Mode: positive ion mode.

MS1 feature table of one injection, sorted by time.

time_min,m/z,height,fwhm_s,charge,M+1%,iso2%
7.70,309.111,3.6e1,4,-,-,-
7.70,277.091,2.2e1,4,-,-,-
7.70,227.130,2.2e1,4,-,-,-
7.70,137.096,1.7e1,4,-,-,-
7.70,113.096,1.6e1,4,-,-,-
7.74,111.985,2.3e1,5,-,-,-
7.75,158.010,2.3e1,2,-,-,-
7.75,139.987,1.6e1,4,-,-,-
7.75,100.511,1.6e1,11,-,-,-
7.75,141.963,5.9e1,23,-,-,-
7.77,145.934,2.4e1,4,-,-,-
7.78,186.962,5.5e1,20,-,-,-
7.78,169.983,2.8e1,11,-,-,-
7.79,115.970,2.8e1,4,-,-,-
7.79,154.992,2.4e1,10,-,-,-
7.80,154.998,2.2e1,5,-,-,-
7.81,128.955,7.0e1,32,-,-,-
7.81,140.995,1.9e1,3,-,-,-
7.81,171.993,1.6e1,6,-,-,-
7.82,268.083,1.8e1,4,-,-,-
7.83,159.972,1.8e1,8,-,-,-
7.88,154.988,2.9e1,3,-,-,-
7.90,524.267,2.1e1,3,-,-,-
7.91,139.991,2.3e1,10,-,-,-
7.92,111.985,2.6e1,6,-,-,-
7.92,620.243,1.8e1,5,-,-,-
7.92,158.008,2.3e1,8,-,-,-
7.93,682.280,4.6e1,4,-,-,-
7.94,680.270,5.5e1,5,-,-,-
7.94,487.290,3.7e1,5,-,-,-
7.94,603.353,2.9e1,5,-,-,-
7.94,620.232,1.8e1,5,-,-,-
7.95,513.293,5.6e1,4,-,-,-
7.95,679.269,4.9e1,5,-,-,-
7.95,273.227,2.7e1,5,-,-,-
7.96,485.299,3.3e1,4,-,-,-
7.96,1222.562,2.2e1,3,-,-,-
7.96,583.311,2.1e1,5,-,-,-
7.96,154.993,2.1e1,5,-,-,-
7.97,532.300,5.1e1,3,-,-,-
7.97,636.229,5.0e1,4,-,-,-
7.97,641.254,3.6e1,4,-,-,-
7.97,547.295,5.9e1,5,1,47,-
7.97,565.305,4.1e1,4,-,-,-
7.97,312.121,2.8e1,5,-,-,-
7.97,637.242,2.7e1,4,-,-,-
7.97,311.116,1.7e1,4,-,-,-
7.98,112.019,3.8e1,4,-,-,-
7.98,605.301,2.0e1,3,-,-,-
8.03,141.967,5.4e1,5,-,-,-
8.04,241.890,2.1e1,5,-,-,-
8.06,155.001,2.1e1,5,-,-,-
8.07,679.275,2.6e1,4,-,-,-
8.07,156.976,1.8e1,5,-,-,-
8.07,257.224,1.7e1,4,-,-,-
8.08,557.169,2.2e1,6,-,-,-
8.09,171.998,2.1e1,11,-,-,-
8.11,158.007,2.7e1,25,-,-,-
8.11,182.968,2.3e1,4,-,-,-
8.11,299.238,1.8e1,4,-,-,-
8.13,113.967,7.2e1,28,-,-,-
8.14,149.025,2.7e1,3,-,-,-
8.15,149.030,2.7e1,5,-,-,-
8.16,130.012,1.8e1,6,-,-,-
8.19,139.990,2.6e1,8,-,-,-
8.23,141.964,4.9e1,10,-,-,-
8.25,115.966,2.1e1,12,-,-,-
8.30,228.199,5.0e1,9,-,-,-
8.30,182.972,2.2e1,5,-,-,-
8.31,154.996,2.4e1,10,-,-,-
8.33,113.967,6.8e1,137,-,-,-
8.34,171.997,2.1e1,15,-,-,-
8.35,139.995,2.1e1,7,-,-,-
8.36,182.970,2.2e1,4,-,-,-
8.38,159.968,1.7e1,7,-,-,-
8.42,128.955,6.2e1,30,-,-,-
8.42,143.962,1.6e1,7,-,-,-
8.43,112.958,1.7e1,4,-,-,-
8.46,184.991,2.3e1,9,-,-,-
8.46,154.994,2.2e1,5,-,-,-
8.46,159.972,1.6e1,3,-,-,-
8.47,182.974,2.5e1,11,-,-,-
8.49,139.994,1.6e1,7,-,-,-
8.50,115.968,2.0e1,10,-,-,-
8.51,265.104,2.2e1,6,-,-,-
8.52,169.983,2.3e1,17,-,-,-
8.52,241.889,1.9e1,6,-,-,-
8.52,100.509,1.6e1,7,-,-,-
8.52,128.956,5.6e1,7,-,-,-
8.58,154.995,2.3e1,4,-,-,-
8.61,115.965,1.7e1,3,-,-,-
8.63,130.970,5.9e1,10,-,-,-
8.63,112.959,1.6e1,3,-,-,-
8.63,258.890,1.5e1,6,-,-,-
8.63,169.980,2.2e1,7,-,-,-
8.64,186.962,6.5e1,14,-,-,-
8.66,159.973,1.7e1,7,-,-,-
8.68,112.966,1.9e1,4,-,-,-
8.68,113.063,1.7e1,6,-,-,-
8.69,265.111,2.7e1,4,-,-,-
8.73,111.986,2.8e1,22,-,-,-
8.73,274.273,1.6e1,3,-,-,-
8.74,112.018,5.2e1,65,-,-,-
8.74,154.996,1.8e1,4,-,-,-
8.76,182.975,2.5e1,3,-,-,-
8.80,154.989,2.6e1,5,-,-,-
8.81,158.006,2.4e1,17,-,-,-
8.82,171.998,2.0e1,11,-,-,-
8.83,115.966,2.6e1,19,-,-,-
8.84,112.962,2.0e1,12,-,-,-
8.85,241.890,1.8e1,6,-,-,-
8.86,159.969,2.0e1,13,-,-,-
8.87,128.954,6.0e1,29,-,-,-
8.87,156.976,2.0e1,6,-,-,-
8.88,186.960,5.2e1,7,-,-,-
8.89,169.982,2.4e1,28,-,-,-
8.89,154.995,2.4e1,6,-,-,-
8.89,111.521,1.9e1,27,-,-,-
8.90,241.884,1.6e1,5,-,-,-
8.94,130.970,6.4e1,69,-,-,-
8.97,110.020,3.3e1,59,-,-,-
8.99,241.889,1.8e1,5,-,-,-
9.01,186.964,5.1e1,4,-,-,-
9.01,111.988,2.3e1,10,-,-,-
9.01,184.988,1.9e1,5,-,-,-
9.04,186.961,5.3e1,12,-,-,-
9.07,171.994,2.1e1,7,-,-,-
9.07,486.099,7.0e1,6,-,-,-
9.07,369.174,5.7e1,6,-,-,-
9.07,433.252,4.8e1,3,-,-,-
9.07,130.967,4.3e1,4,-,-,-
9.07,482.110,2.0e1,9,-,-,-
9.08,405.218,7.3e1,8,-,-,-
9.08,827.282,3.1e1,8,-,-,-
9.08,115.969,1.9e1,3,-,-,-
9.09,419.236,3.9e1,4,-,-,-
9.09,796.348,3.4e1,10,-,-,-
9.09,366.043,3.2e1,8,-,-,-
9.09,129.059,1.8e1,9,-,-,-
9.10,489.235,2.9e1,5,-,-,-
9.11,147.069,2.4e1,8,-,-,-
9.11,158.006,1.7e1,4,-,-,-
9.11,323.048,1.7e1,5,-,-,-
9.12,434.245,1.7e1,6,-,-,-
9.13,440.103,2.0e1,5,-,-,-
9.14,440.091,1.9e1,4,-,-,-
9.14,268.131,1.8e1,5,-,-,-
9.15,122.074,2.1e1,3,-,-,-
9.16,425.142,7.1e1,9,-,-,-
9.16,106.077,2.3e1,8,-,-,-
9.17,795.339,5.5e1,10,-,-,-
9.17,419.227,5.0e1,9,1,27,-
9.17,488.269,4.9e1,9,-,-,-
9.17,489.243,4.5e1,4,-,-,-
9.17,489.106,2.8e1,5,-,-,-
9.17,490.235,1.7e1,3,-,-,-
9.17,390.202,1.6e1,4,-,-,-
9.18,369.177,4.3e1,4,-,-,-
9.18,130.010,1.8e1,5,-,-,-
9.18,169.979,2.2e1,6,-,-,-
9.19,143.961,1.9e1,6,-,-,-
9.23,288.291,4.1e1,3,-,-,-
9.25,186.964,5.4e1,5,-,-,-
9.25,130.972,4.4e1,5,-,-,-
9.26,100.510,1.9e1,16,-,-,-
9.30,241.887,1.8e1,5,-,-,-
9.33,111.522,1.7e1,7,-,-,-
9.34,141.968,4.6e1,4,-,-,-
9.34,158.006,2.6e1,11,-,-,-
9.34,128.955,5.6e1,21,-,-,-
9.37,139.990,2.7e1,28,-,-,-
9.37,111.986,2.5e1,19,-,-,-
9.38,169.983,1.8e1,7,-,-,-
9.38,143.966,1.8e1,6,-,-,-
9.42,100.510,2.1e1,10,-,-,-
9.43,141.000,1.8e1,3,-,-,-
9.44,112.958,1.8e1,3,-,-,-
9.44,143.961,1.6e1,10,-,-,-
9.50,111.988,3.1e1,7,-,-,-
9.50,154.994,2.1e1,10,-,-,-
9.51,100.512,1.8e1,5,-,-,-
9.52,182.981,2.4e1,3,-,-,-
9.52,169.982,2.1e1,3,-,-,-
9.52,130.013,1.6e1,6,-,-,-
9.56,186.963,6.4e1,20,-,-,-
9.56,172.001,1.7e1,10,-,-,-
9.56,158.005,2.4e1,11,-,-,-
9.56,184.990,2.0e1,4,-,-,-
9.56,159.972,1.6e1,8,-,-,-
9.58,115.969,2.4e1,6,-,-,-
9.60,110.021,3.3e1,7,-,-,-
9.60,184.994,2.2e1,4,-,-,-
9.60,241.888,1.8e1,4,-,-,-
9.61,115.964,1.6e1,3,-,-,-
9.61,169.980,2.5e1,11,-,-,-
9.63,111.523,1.8e1,7,-,-,-
9.64,194.121,2.9e1,5,-,-,-
9.66,182.990,1.9e1,5,-,-,-
9.67,184.989,2.6e1,4,-,-,-
9.67,111.986,2.5e1,7,-,-,-
